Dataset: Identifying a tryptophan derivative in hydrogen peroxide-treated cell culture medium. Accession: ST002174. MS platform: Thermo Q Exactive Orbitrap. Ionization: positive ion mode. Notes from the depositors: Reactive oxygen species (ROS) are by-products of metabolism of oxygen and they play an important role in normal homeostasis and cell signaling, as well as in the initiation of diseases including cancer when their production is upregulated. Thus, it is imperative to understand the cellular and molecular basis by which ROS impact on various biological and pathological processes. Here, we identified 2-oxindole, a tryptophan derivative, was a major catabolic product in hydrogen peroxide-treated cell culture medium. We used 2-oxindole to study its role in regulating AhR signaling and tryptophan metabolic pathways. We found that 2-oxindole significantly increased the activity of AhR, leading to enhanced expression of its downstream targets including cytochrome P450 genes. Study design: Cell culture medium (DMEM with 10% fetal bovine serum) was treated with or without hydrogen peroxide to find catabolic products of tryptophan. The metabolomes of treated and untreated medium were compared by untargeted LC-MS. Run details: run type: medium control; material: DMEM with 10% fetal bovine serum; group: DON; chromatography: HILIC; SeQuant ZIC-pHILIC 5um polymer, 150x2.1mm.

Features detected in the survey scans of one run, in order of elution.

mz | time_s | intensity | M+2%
300.6444 | 1324 | 3.8e5 | -
100.0248 | 1324 | 3.7e4 | -
291.6390 | 1325 | 1.5e5 | -
212.0379 | 1325 | 5.6e4 | -
301.1462 | 1328 | 8.3e4 | -
212.1511 | 1328 | 5.8e4 | -
124.0413 | 1336 | 7.8e4 | -
158.1034 | 1339 | 4.6e4 | -
406.6899 | 1343 | 7.4e4 | -
292.0740 | 1348 | 5.1e4 | -
233.9141 | 1350 | 8.2e4 | -
102.1281 | 1358 | 6.4e4 | -
124.0412 | 1371 | 8.2e4 | -
212.0395 | 1371 | 5.5e4 | -
157.1697 | 1372 | 4.0e5 | -
139.0501 | 1372 | 6.9e4 | -
397.1830 | 1372 | 4.4e4 | -
297.9592 | 1372 | 3.8e4 | -
235.9122 | 1373 | 7.2e4 | -
116.0021 | 1376 | 6.2e4 | -
193.0943 | 1380 | 6.4e4 | -
406.1882 | 1382 | 2.4e5 | -
198.0004 | 1383 | 8.0e4 | -
250.0502 | 1386 | 1.3e5 | -
212.1496 | 1389 | 5.5e4 | -
174.0006 | 1394 | 3.9e4 | -
212.0396 | 1401 | 5.0e4 | -
374.9024 | 1401 | 4.3e4 | -
197.0164 | 1403 | 1.1e5 | -
124.0412 | 1408 | 7.6e4 | -
146.1650 | 1414 | 6.4e4 | -
90.0918 | 1419 | 2.2e5 | -
164.9203 | 1419 | 1.1e5 | -
119.0397 | 1433 | 2.7e5 | -
181.9385 | 1433 | 5.8e4 | -
124.0413 | 1440 | 5.5e4 | -
120.0238 | 1441 | 8.1e4 | -
137.9837 | 1447 | 1.3e5 | -
128.9792 | 1447 | 8.4e4 | -
96.9578 | 1447 | 8.1e4 | -
78.9563 | 1449 | 3.8e4 | -
140.9712 | 1450 | 2.1e5 | -
263.1454 | 1450 | 8.3e4 | -
132.9647 | 1450 | 6.4e4 | -
203.9551 | 1450 | 6.3e4 | -
600.2822 | 1452 | 2.7e5 | -
144.9273 | 1452 | 1.6e5 | -
162.9288 | 1452 | 1.4e5 | -
256.0580 | 1452 | 1.1e5 | -
120.9724 | 1452 | 1.1e5 | -
180.9634 | 1452 | 1.1e5 | -
164.9295 | 1452 | 4.4e4 | -
250.9324 | 1452 | 4.0e4 | -
582.2716 | 1453 | 2.6e5 | -
202.9211 | 1453 | 2.2e5 | -
186.9436 | 1453 | 1.5e5 | -
226.9358 | 1453 | 9.4e4 | -
204.9125 | 1453 | 7.6e4 | -
206.9427 | 1453 | 6.9e4 | -
270.8838 | 1453 | 5.7e4 | -
250.8907 | 1453 | 5.2e4 | -
296.0506 | 1453 | 4.9e4 | -
252.9148 | 1453 | 4.5e4 | -
184.9195 | 1453 | 3.6e4 | -
292.9072 | 1456 | 1.0e5 | -
308.8847 | 1456 | 8.4e4 | -
297.0121 | 1456 | 5.9e4 | -
226.9037 | 1456 | 4.9e4 | -
310.8760 | 1456 | 4.8e4 | -
186.9114 | 1456 | 4.0e4 | -
286.9272 | 1456 | 3.7e4 | -
378.8780 | 1458 | 7.6e4 | -
252.0245 | 1458 | 5.5e4 | -
212.0321 | 1460 | 3.0e5 | -
116.0820 | 1460 | 1.2e5 | -
312.9064 | 1460 | 8.8e4 | -
97.0768 | 1460 | 3.8e4 | -
235.0796 | 1462 | 6.6e4 | -
274.9931 | 1464 | 3.2e5 | -
823.7952 | 1464 | 1.7e5 | -
572.8500 | 1464 | 1.6e5 | -
444.8723 | 1464 | 1.6e5 | -
655.3296 | 1464 | 1.4e5 | -
226.1924 | 1464 | 6.7e4 | -
276.9395 | 1464 | 6.6e4 | -
374.8563 | 1464 | 6.2e4 | -
540.3468 | 1464 | 5.8e4 | -
465.0623 | 1464 | 5.5e4 | -
69.8120 | 1464 | 5.0e4 | -
675.3387 | 1466 | 3.7e5 | -
706.3388 | 1466 | 3.1e5 | -
655.8310 | 1466 | 2.4e5 | -
751.7736 | 1466 | 1.7e5 | -
413.8590 | 1466 | 1.7e5 | -
128.9370 | 1466 | 1.3e5 | -
360.9215 | 1466 | 1.3e5 | -
678.7838 | 1466 | 1.1e5 | -
275.9387 | 1466 | 1.0e5 | -
864.8139 | 1466 | 9.7e4 | -
447.3467 | 1466 | 8.0e4 | -
